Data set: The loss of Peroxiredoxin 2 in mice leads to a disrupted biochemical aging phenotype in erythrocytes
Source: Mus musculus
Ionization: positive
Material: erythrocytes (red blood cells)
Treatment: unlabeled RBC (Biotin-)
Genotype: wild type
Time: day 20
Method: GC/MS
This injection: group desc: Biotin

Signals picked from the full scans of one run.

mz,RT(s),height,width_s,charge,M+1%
237.2,182,3.3e6,1,-,-
255.8,182,2.1e6,2,-,-
186.1,182,2.0e7,2,-,-
171.0,182,6.2e5,2,-,-
221.1,183,5.5e7,1,1,25
220.1,183,4.8e6,1,-,-
205.1,183,4.7e6,1,1,23
191.1,183,3.8e6,1,-,-
219.3,183,2.1e6,1,-,-
218.5,183,5.9e5,1,-,-
204.1,183,4.4e5,1,-,-
225.2,183,3.7e5,1,-,-
217.1,183,3.4e5,2,-,-
95.2,183,9.2e5,2,-,-
99.3,184,3.5e5,2,-,-
144.2,187,1.2e6,1,-,-
130.1,187,3.4e6,1,-,-
143.6,187,5.5e5,2,-,-
151.1,189,1.1e6,1,-,-
244.1,189,4.6e5,1,1,18
66.1,189,3.4e5,1,-,-
58.1,190,1.5e6,1,-,-
147.1,191,7.0e6,1,1,16
153.0,191,4.1e6,1,1,17
155.0,191,1.5e6,1,1,13
181.1,191,7.2e5,1,1,23
146.0,191,6.6e5,2,-,-
152.1,191,4.2e5,1,-,-
151.1,191,3.6e5,1,-,-
146.4,191,9.4e5,2,-,-
66.0,191,8.8e5,1,-,-
131.1,191,6.2e5,1,-,-
93.0,191,4.3e5,1,1,11
145.5,191,4.0e5,1,-,-
89.1,192,9.5e5,1,1,5
116.0,192,6.9e5,1,-,-
151.1,197,4.3e5,1,1,14
56.1,198,1.1e6,1,-,-
69.0,198,6.9e5,1,-,-
144.1,198,4.2e5,1,-,-
